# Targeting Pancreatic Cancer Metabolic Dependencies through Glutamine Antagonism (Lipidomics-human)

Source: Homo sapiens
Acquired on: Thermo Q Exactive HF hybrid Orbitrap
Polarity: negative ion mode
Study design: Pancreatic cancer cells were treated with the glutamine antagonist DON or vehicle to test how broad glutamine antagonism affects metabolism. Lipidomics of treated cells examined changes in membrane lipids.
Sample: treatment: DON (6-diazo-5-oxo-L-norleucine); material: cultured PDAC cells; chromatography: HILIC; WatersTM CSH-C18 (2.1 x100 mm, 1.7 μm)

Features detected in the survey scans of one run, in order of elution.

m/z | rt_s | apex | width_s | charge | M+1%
77.7674 | 736 | 3.5e4 | 6 | - | -
77.7224 | 736 | 3.2e4 | 7 | - | -
80.9640 | 736 | 3.0e4 | 65 | - | -
483.0411 | 736 | 2.9e4 | 10 | - | -
121.5212 | 736 | 2.6e4 | 10 | - | -
350.9904 | 737 | 1.3e5 | 28 | - | -
77.7562 | 737 | 5.3e4 | 10 | - | -
134.0459 | 737 | 4.4e4 | 25 | - | -
168.9895 | 737 | 2.5e4 | 19 | - | -
94.9629 | 738 | 9.7e4 | 14 | - | -
106.0396 | 738 | 7.9e4 | 5 | - | -
313.9483 | 738 | 2.6e4 | 11 | - | -
78.9455 | 738 | 2.2e4 | 15 | - | -
121.4552 | 739 | 3.7e4 | 6 | - | -
121.4777 | 739 | 3.6e4 | 15 | - | -
127.8960 | 739 | 2.5e4 | 33 | - | -
77.7230 | 739 | 2.4e4 | 19 | - | -
94.9919 | 739 | 2.2e4 | 12 | - | -
94.9963 | 741 | 8.3e4 | 9 | - | -
334.1245 | 741 | 7.4e4 | 15 | 1 | 17
90.9860 | 741 | 4.1e4 | 22 | - | -
74.9925 | 741 | 3.4e4 | 19 | - | -
85.9983 | 741 | 2.8e4 | 54 | - | -
76.9812 | 741 | 2.7e4 | 33 | - | -
168.9902 | 741 | 2.4e4 | 9 | - | -
274.1036 | 741 | 2.3e4 | 21 | - | -
154.9460 | 742 | 8.9e4 | 8 | - | -
165.0182 | 742 | 6.0e4 | 8 | - | -
229.0821 | 743 | 7.6e4 | 13 | 1 | 12
171.0406 | 743 | 2.0e4 | 12 | - | -
306.1714 | 744 | 6.7e4 | 20 | - | -
305.9778 | 744 | 6.0e4 | 16 | - | -
404.1033 | 744 | 4.2e4 | 20 | - | -
170.9960 | 744 | 3.4e4 | 16 | - | -
77.7565 | 744 | 3.3e4 | 13 | - | -
372.9718 | 744 | 3.2e4 | 31 | - | -
363.0971 | 744 | 2.8e4 | 17 | - | -
84.0079 | 744 | 2.1e4 | 71 | - | -
94.9959 | 746 | 8.2e4 | 24 | - | -
165.0184 | 747 | 4.6e4 | 27 | - | -
82.9529 | 747 | 3.1e4 | 42 | - | -
77.7343 | 747 | 2.8e4 | 16 | - | -
357.0067 | 747 | 2.2e4 | 21 | - | -
121.5013 | 748 | 2.8e4 | 11 | - | -
121.4779 | 748 | 2.5e4 | 17 | - | -
90.9547 | 750 | 4.2e4 | 8 | - | -
121.4563 | 750 | 2.8e4 | 11 | - | -
154.0270 | 750 | 2.0e4 | 18 | - | -
94.9625 | 751 | 8.1e4 | 23 | - | -
195.9050 | 751 | 4.7e4 | 91 | - | -
76.9566 | 751 | 2.8e4 | 37 | - | -
260.0879 | 751 | 2.2e4 | 22 | - | -
77.7348 | 754 | 2.2e4 | 12 | - | -
125.8987 | 755 | 6.1e4 | 12 | - | -
146.0160 | 755 | 2.0e4 | 11 | - | -
313.1457 | 756 | 6.4e4 | 7 | - | -
182.0584 | 756 | 2.4e4 | 12 | - | -
117.9275 | 756 | 2.3e4 | 27 | - | -
114.9356 | 758 | 4.1e4 | 38 | - | -
121.4998 | 758 | 2.7e4 | 19 | - | -
164.9382 | 758 | 2.5e4 | 28 | - | -
90.9856 | 759 | 4.4e4 | 24 | - | -
173.9567 | 759 | 4.1e4 | 33 | 1 | 12
112.0504 | 759 | 4.1e4 | 71 | - | -
106.0398 | 760 | 7.0e4 | 8 | - | -
112.9844 | 760 | 4.0e4 | 36 | - | -
313.9299 | 760 | 3.4e4 | 56 | - | -
232.9239 | 762 | 6.5e4 | 47 | - | -
94.9913 | 762 | 3.3e4 | 19 | - | -
172.9156 | 762 | 2.2e4 | 30 | - | -
280.1030 | 762 | 2.2e4 | 17 | - | -
235.9526 | 763 | 3.6e4 | 62 | - | -
265.0557 | 763 | 2.4e4 | 11 | - | -
94.9631 | 765 | 7.7e4 | 13 | - | -
94.9963 | 765 | 7.3e4 | 8 | - | -
90.9861 | 765 | 4.3e4 | 7 | - | -
313.1455 | 765 | 3.9e4 | 8 | - | -
306.1745 | 765 | 2.9e4 | 8 | - | -
103.0022 | 765 | 2.4e4 | 10 | - | -
76.9812 | 765 | 2.1e4 | 7 | - | -
121.4558 | 765 | 2.1e4 | 7 | - | -
229.0111 | 766 | 8.2e4 | 33 | - | -
143.0453 | 766 | 3.5e4 | 6 | - | -
174.0403 | 766 | 2.8e4 | 18 | - | -
174.9536 | 766 | 2.7e4 | 25 | - | -
71.0127 | 767 | 2.4e4 | 25 | - | -
261.0277 | 767 | 2.1e4 | 15 | - | -
173.9573 | 769 | 2.9e4 | 12 | - | -
174.9544 | 769 | 2.5e4 | 36 | - | -
76.9565 | 769 | 2.2e4 | 12 | - | -
94.9959 | 770 | 7.8e4 | 9 | - | -
125.8987 | 770 | 5.1e4 | 12 | - | -
90.9857 | 770 | 5.1e4 | 12 | - | -
313.1434 | 770 | 2.8e4 | 16 | - | -
333.1667 | 770 | 2.7e4 | 9 | - | -
332.9475 | 773 | 3.8e4 | 10 | - | -
132.9857 | 773 | 2.4e4 | 5 | - | -
164.9387 | 775 | 4.8e4 | 26 | - | -
121.4563 | 775 | 2.6e4 | 13 | - | -
355.0401 | 775 | 2.6e4 | 13 | - | -
